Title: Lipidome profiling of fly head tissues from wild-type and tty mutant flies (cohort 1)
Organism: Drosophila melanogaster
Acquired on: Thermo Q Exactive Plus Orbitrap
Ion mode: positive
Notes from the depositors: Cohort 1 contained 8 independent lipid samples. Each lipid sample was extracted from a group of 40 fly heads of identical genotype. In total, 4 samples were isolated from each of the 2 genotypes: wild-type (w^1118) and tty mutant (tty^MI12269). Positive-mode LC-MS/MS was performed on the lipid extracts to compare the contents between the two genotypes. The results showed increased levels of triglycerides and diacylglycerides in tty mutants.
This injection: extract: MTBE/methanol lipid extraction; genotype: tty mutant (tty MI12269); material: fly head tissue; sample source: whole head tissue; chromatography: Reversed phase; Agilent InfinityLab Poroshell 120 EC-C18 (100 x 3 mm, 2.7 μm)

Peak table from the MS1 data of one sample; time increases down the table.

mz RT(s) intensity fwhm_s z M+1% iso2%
494.296 546 9.7e4 8 - - -
481.308 546 9.6e4 6 - - -
409.305 546 7.9e4 11 - - -
345.227 546 7.7e4 13 - - -
332.279 547 1.9e5 15 - - -
993.591 547 8.1e4 8 1 55 -
360.232 547 7.2e4 12 - - -
499.303 547 7.0e4 11 - - -
323.219 548 2.8e5 15 1 20 -
314.190 548 2.0e5 8 - - -
315.193 548 8.2e4 8 - - -
558.295 548 5.0e5 11 1 29 -
309.203 548 3.6e5 13 1 18 -
670.326 548 1.3e5 14 1 43 -
313.158 548 8.4e4 12 - - -
346.295 548 8.0e4 13 - - -
656.311 548 6.8e4 14 - - -
337.156 549 1.9e5 9 - - -
462.259 549 1.8e5 9 1 24 -
305.268 549 1.4e5 13 - - -
395.310 549 1.4e5 11 - - -
328.321 549 7.5e4 17 - - -
332.201 549 4.4e5 11 1 24 -
336.253 549 8.8e4 12 - - -
627.299 549 6.5e4 6 - - -
318.264 550 1.6e5 14 - - -
322.295 550 1.6e5 15 - - -
523.260 550 8.3e4 21 - - -
374.326 550 7.1e4 12 - - -
311.219 551 1.3e5 22 - - -
414.321 551 8.8e4 12 - - -
1019.606 551 2.1e5 8 - - -
530.321 551 1.4e5 14 - - -
1040.675 551 8.2e4 7 - - -
411.304 551 7.1e4 12 - - -
310.237 552 1.2e5 12 - - -
314.269 552 8.5e4 13 - - -
363.228 552 7.9e4 8 - - -
309.163 552 6.9e4 19 - - -
534.355 552 1.5e5 11 - - -
301.216 552 1.2e5 20 - - -
508.347 552 6.9e4 17 - - -
311.294 553 2.6e5 12 1 25 -
468.389 553 2.5e5 17 - - -
502.328 553 1.2e5 7 - - -
312.362 554 5.2e5 12 1 28 -
325.158 554 2.1e5 12 - - -
1039.672 554 1.4e5 10 - - -
300.253 554 1.2e5 12 - - -
307.267 554 9.8e4 10 - - -
588.410 554 8.9e4 9 - - -
456.229 554 7.9e4 13 - - -
997.625 554 4.9e5 8 1 59 28
346.216 554 4.8e5 13 1 34 -
460.282 554 4.6e5 12 1 27 -
369.125 554 3.1e5 13 1 25 -
958.586 554 1.2e5 9 - - -
372.347 554 1.2e5 18 - - -
917.562 554 1.1e5 14 1 65 -
383.198 554 1.1e5 6 - - -
1020.610 554 1.1e5 7 - - -
989.052 554 1.1e5 9 - - -
461.304 554 9.2e4 11 - - -
477.961 554 7.7e4 10 - - -
576.261 554 7.5e4 11 - - -
481.300 555 4.3e5 13 1 13 -
463.131 555 1.6e5 11 - - -
516.240 555 7.8e4 5 - - -
319.190 555 6.6e4 13 - - -
740.404 555 6.6e4 13 - - -
448.339 555 1.7e5 12 - - -
978.061 555 1.7e5 7 - - -
579.413 555 1.6e5 11 1 35 -
470.245 555 8.1e4 11 - - -
469.393 555 6.4e4 14 - - -
977.560 556 6.9e5 12 1 53 17
565.397 556 1.4e5 11 1 28 -
480.156 556 7.5e4 13 1 40 -
306.264 556 3.6e5 13 - - -
368.316 556 2.1e5 12 1 30 -
334.295 556 1.7e5 12 1 23 -
511.450 556 1.1e5 15 - - -
1000.545 556 9.7e4 13 - - -
506.287 556 8.6e4 13 - - -
562.350 556 6.5e4 12 - - -
516.248 557 6.6e5 13 1 25 9
648.423 557 2.0e5 15 - - -
444.368 557 1.6e5 12 1 32 -
621.273 557 7.5e4 10 - - -
311.179 558 2.8e5 22 - - -
358.368 558 1.8e5 13 1 25 -
461.285 558 1.7e5 5 - - -
621.333 558 1.4e5 18 - - -
544.384 558 9.1e4 7 - - -
649.426 558 8.6e4 13 - - -
822.492 558 7.9e4 13 - - -
492.308 558 6.6e4 7 - - -
350.305 559 7.2e4 22 - - -
433.216 559 8.4e4 10 - - -
497.434 559 8.2e4 12 1 34 -
999.542 560 1.3e5 16 - - -
330.300 560 9.3e4 16 - - -
340.248 560 6.8e4 15 - - -
495.287 561 7.5e4 10 - - -
420.322 561 2.5e5 11 1 26 -
943.577 561 1.5e5 8 - - -
344.316 561 1.0e5 28 - - -
397.201 561 8.9e4 11 - - -
525.465 561 8.0e4 9 - - -
312.182 561 7.7e4 23 - - -
522.257 562 2.7e5 20 - - -
488.274 562 1.8e5 11 - - -
606.376 562 1.1e5 16 1 38 -
350.269 562 1.1e5 11 - - -
658.509 562 9.8e4 7 1 30 -
363.228 562 9.2e4 9 - - -
574.453 562 8.9e4 15 1 48 -
844.474 562 7.1e4 11 - - -
668.311 562 7.1e4 13 - - -
358.241 562 7.7e4 15 - - -
424.363 563 2.5e5 18 1 26 -
370.295 563 1.2e5 15 1 30 -
455.457 563 9.9e4 9 - - -
323.294 563 8.9e4 15 - - -
385.306 563 9.6e4 11 - - -
327.253 563 9.6e4 15 - - -
399.394 564 1.7e5 13 - - -
399.358 564 1.7e5 12 - - -
387.310 564 8.5e4 9 - - -
973.625 564 3.1e5 7 1 49 -
995.607 564 1.6e5 7 1 52 -
414.357 565 5.0e5 25 1 28 -
376.318 565 2.2e5 14 1 24 -
309.242 565 1.5e5 13 - - -
369.384 565 7.4e4 10 - - -
322.274 565 7.2e4 13 - - -
327.272 567 1.3e5 15 - - -
583.324 567 3.3e5 13 - - -
441.441 567 1.5e5 12 1 40 -
408.344 567 1.3e5 12 1 36 -
614.483 567 1.1e5 16 - - -
603.299 567 7.1e4 6 - - -
386.363 568 5.4e5 16 1 24 -
487.319 568 1.2e5 9 - - -
600.324 568 6.5e4 7 - - -
380.337 568 2.4e5 13 - - -
570.457 568 1.7e5 16 - - -
656.347 568 1.5e5 12 - - -
535.299 568 1.2e5 13 - - -
372.217 568 1.0e5 12 1 33 -
602.338 568 8.6e4 13 - - -
326.269 569 5.4e5 15 - - -
473.468 569 8.9e4 11 - - -
355.190 569 1.4e5 12 1 22 -
539.318 570 2.2e5 12 1 36 -
941.558 570 7.0e4 10 2 85 -
931.578 570 8.2e5 8 1 48 -
534.295 570 4.1e5 12 - - -
953.560 570 2.0e5 6 1 50 -
313.158 570 1.8e5 11 - - -
919.577 570 7.8e4 6 - - -
740.441 570 6.9e4 10 1 56 -
387.304 570 6.8e4 15 1 36 -
534.363 571 4.7e5 20 1 33 -
601.334 571 2.5e5 13 - - -
430.389 571 1.6e5 11 - - -
319.299 571 1.3e5 16 - - -
355.284 571 9.9e4 23 - - -
307.224 571 8.0e4 12 - - -
1157.711 571 6.7e4 8 - - -
1168.200 571 6.6e4 8 2 80 -
475.297 571 2.0e5 16 1 42 -
527.317 571 2.0e5 16 - - -
991.672 571 2.0e5 6 1 50 -
971.606 572 2.0e5 8 1 63 -
341.305 572 1.7e5 31 - - -
951.542 572 1.1e5 5 1 77 -
930.061 572 8.6e4 12 - - -
394.184 572 6.7e4 10 - - -
929.560 572 6.5e5 12 1 57 -
909.584 572 5.9e5 10 - - -
375.156 572 5.3e5 13 1 32 -
674.439 572 2.8e5 15 1 34 15
526.431 572 2.4e5 15 1 34 -
555.413 572 2.0e5 10 1 40 -
492.324 572 1.8e5 12 - - -
548.351 572 1.8e5 17 1 33 -
541.397 572 1.4e5 12 - - -
316.284 572 1.2e5 26 - - -
584.327 572 1.1e5 14 - - -
363.310 572 9.3e4 15 - - -
636.423 572 7.9e4 10 - - -
1156.202 572 7.6e4 6 2 150 -
473.267 572 6.8e4 7 - - -
1181.207 572 6.5e4 8 - - -
526.313 573 7.0e5 17 - - -
492.248 573 5.5e5 13 1 26 -
536.371 573 1.2e5 6 - - -
957.593 573 1.2e5 6 1 48 -
304.321 573 9.7e4 15 - - -
454.601 573 8.7e4 11 - - -
573.216 573 8.5e4 7 - - -
399.236 573 7.7e4 15 - - -
1145.211 573 7.4e4 7 - - -
949.625 573 5.7e5 8 1 53 23
393.240 574 7.4e4 12 - - -
400.378 574 6.9e4 8 - - -
314.162 574 6.6e4 12 - - -
398.232 574 2.5e5 12 - - -
910.587 574 1.5e5 10 - - -
1158.218 574 8.6e4 8 - - -
338.269 575 4.2e5 12 - - -
354.178 575 2.3e5 13 1 16 -
597.333 575 1.8e5 17 - - -
1169.712 575 1.2e5 6 2 75 -
666.433 575 9.1e4 12 1 57 -
552.261 575 8.3e4 13 - - -
431.392 575 8.2e4 9 - - -
1024.731 575 6.5e4 6 - - -
1017.687 575 1.7e5 10 1 62 -
979.598 575 7.2e4 12 - - -
307.263 575 6.9e4 23 - - -
1180.199 575 6.8e4 7 - - -
319.284 576 3.9e5 13 - - -
482.405 576 3.2e5 15 - - -
393.180 576 2.2e5 13 - - -
905.562 576 7.7e4 10 - - -
391.130 576 7.7e4 10 - - -
532.408 576 6.5e4 11 - - -
384.278 576 1.0e5 14 - - -
1169.209 576 9.6e4 9 - - -
982.684 577 1.4e5 9 1 48 -
975.640 577 6.0e5 13 1 47 16
336.311 577 4.9e5 13 1 23 -
560.311 577 3.1e5 12 - - -
942.566 577 9.0e4 16 - - -
1043.703 578 2.1e5 6 1 69 -
1050.747 578 9.7e4 8 1 61 -
406.389 578 8.9e4 8 - - -
341.266 578 8.1e4 9 - - -
320.287 578 7.0e4 10 - - -
505.267 578 9.7e4 9 - - -
1158.720 578 7.1e4 10 - - -
528.393 579 5.4e5 13 - - -
325.235 579 4.7e5 10 - - -
997.623 579 2.5e5 7 1 47 -
371.101 579 1.4e5 11 - - -
385.154 579 1.2e5 10 - - -
538.350 579 1.0e5 13 - - -
413.319 579 1.0e5 10 - - -
943.069 579 9.9e4 6 - - -
561.314 579 9.9e4 12 - - -
339.272 579 9.3e4 13 - - -
450.277 579 8.2e5 12 - - -
340.292 579 2.3e5 16 - - -
567.355 579 9.7e4 9 - - -
341.209 579 6.7e4 11 - - -
353.324 580 5.9e5 15 1 13 -
423.431 580 4.0e5 12 1 30 -
632.392 580 2.4e5 17 1 48 -
460.313 580 1.9e5 15 - - -
448.193 580 1.7e5 10 - - -
392.373 580 1.1e5 12 - - -
463.297 580 7.7e4 5 - - -
364.175 580 7.7e4 12 - - -
552.330 580 7.5e4 11 - - -
439.426 581 3.5e5 13 - - -
320.279 581 3.0e5 11 - - -
464.358 581 2.6e5 12 1 28 -
374.303 581 2.3e5 13 - - -
498.257 581 1.9e5 15 - - -
532.337 581 1.8e5 20 1 32 -
483.408 581 1.0e5 15 - - -
436.261 581 1.0e5 9 - - -
425.410 581 6.6e4 10 - - -
343.211 581 1.1e5 12 - - -
428.304 581 9.1e4 7 - - -
326.238 582 7.9e4 15 - - -
321.326 582 6.8e4 15 - - -
460.326 582 1.4e5 14 - - -
440.429 582 1.3e5 12 - - -
384.256 582 9.2e4 13 - - -
321.283 582 7.1e4 12 - - -
364.342 582 6.7e4 14 - - -
955.576 583 4.5e5 16 - - -
438.379 583 3.8e5 13 - - -
363.172 583 3.4e5 11 - - -
453.442 583 2.4e5 11 1 38 -
451.281 583 2.3e5 9 - - -
408.229 583 1.8e5 10 - - -
397.379 583 1.4e5 15 - - -
560.382 583 1.3e5 13 - - -
524.452 583 8.7e4 8 - - -
335.294 583 8.6e4 19 - - -
321.206 583 8.2e4 6 - - -
331.320 583 6.8e4 13 - - -
516.356 583 1.8e5 12 - - -
393.315 583 1.4e5 12 1 37 -
306.300 583 9.3e4 23 - - -
459.310 584 5.4e5 19 - - -
541.190 584 8.3e4 7 - - -
504.343 584 8.2e4 17 - - -
1195.226 584 7.5e4 5 2 109 -
967.068 584 6.8e4 4 - - -
353.268 585 4.6e5 15 1 25 -
375.304 585 3.4e5 14 1 28 -
623.349 585 1.8e5 17 - - -
327.174 585 1.7e5 15 - - -
472.331 585 1.7e5 11 - - -
439.383 585 9.9e4 10 - - -
436.399 585 8.5e4 11 - - -
370.295 585 4.7e5 12 1 26 -
1001.656 585 4.3e5 7 1 62 24
463.301 585 1.7e5 7 - - -
1023.638 585 1.5e5 6 1 51 -
639.320 585 1.4e5 8 1 34 -
1008.700 585 1.1e5 8 1 65 -
312.183 585 9.8e4 8 - - -
440.373 585 9.3e4 16 - - -
979.574 585 7.2e4 15 1 89 -
328.177 585 7.0e4 9 - - -
650.439 586 4.8e5 15 1 36 -
581.429 586 1.8e5 12 1 31 -
375.250 586 1.8e5 15 1 27 -
957.595 586 1.7e5 11 1 64 -
624.387 586 9.4e4 7 - - -
348.347 586 9.1e4 11 - - -
968.583 586 8.9e4 11 2 170 -
462.288 586 8.8e4 2 - - -
480.641 586 7.3e4 10 - - -
354.133 586 6.8e4 10 - - -
332.201 586 1.2e5 10 - - -
320.316 586 9.6e4 15 - - -
936.602 586 7.4e4 17 - - -
966.653 587 7.3e4 11 - - -
308.294 587 7.5e4 12 - - -
353.130 588 2.5e5 11 - - -
947.609 588 1.8e5 15 - - -
486.345 588 6.5e4 12 - - -
567.413 588 1.3e5 10 - - -
402.279 588 6.7e4 8 - - -
980.076 589 8.5e4 3 - - -
479.972 589 6.9e4 14 1 47 -
462.297 589 6.5e5 13 - - -
519.268 589 1.7e5 16 - - -
305.259 589 1.5e5 17 - - -
470.315 589 7.8e4 23 - - -
981.591 590 7.5e5 13 1 57 17
362.211 590 1.1e5 11 - - -
394.352 590 2.8e5 14 - - -
948.613 590 9.8e4 16 1 47 -
992.582 590 9.2e4 7 2 83 -
578.276 590 6.9e4 15 - - -
518.264 591 6.6e5 16 - - -
352.284 591 3.1e5 13 - - -
982.093 591 1.5e5 11 - - -
314.269 591 2.5e5 13 - - -
463.301 591 1.1e5 8 - - -
520.262 591 6.8e4 10 - - -
715.312 592 8.0e4 11 - - -
395.356 592 7.3e4 13 - - -
363.228 592 6.5e4 30 - - -
379.238 592 5.2e5 11 1 30 -
324.289 592 2.6e5 11 - - -
1003.573 592 1.6e5 13 - - -
482.359 592 8.5e4 9 - - -
353.288 592 7.6e4 12 - - -
676.454 593 1.5e5 18 - - -
359.221 593 1.1e5 9 - - -
449.316 593 8.3e4 10 1 46 -
310.216 593 7.4e4 8 - - -
628.499 593 7.5e4 16 - - -
554.176 594 1.7e5 11 - - -
332.316 594 6.5e4 11 - - -
346.295 595 7.0e5 12 1 20 5
311.258 595 6.7e5 11 1 21 -
420.332 595 2.7e5 11 1 36 -
430.380 595 1.7e5 10 - - -
504.368 595 1.6e5 11 1 31 -
352.254 595 1.6e5 12 - - -
1004.577 595 1.1e5 9 - - -
374.326 595 9.9e4 13 - - -
587.355 595 9.3e4 13 - - -
461.326 595 8.3e4 17 - - -
460.342 595 8.3e4 11 - - -
325.293 595 7.4e4 10 - - -
372.291 595 7.0e4 10 - - -
348.196 595 6.6e4 8 - - -
546.415 595 1.7e5 12 - - -
367.224 595 1.1e5 11 - - -
356.352 595 7.6e4 16 - - -
315.232 597 4.9e5 12 1 22 -
608.392 597 3.9e5 18 - - -
374.363 597 1.6e5 13 - - -
351.250 597 7.1e5 13 - - -
524.272 597 3.8e5 17 - - -
560.431 597 8.5e4 12 1 41 -
303.232 597 8.5e4 13 - - -
630.374 597 7.8e4 16 1 40 -
513.335 597 6.6e4 10 - - -
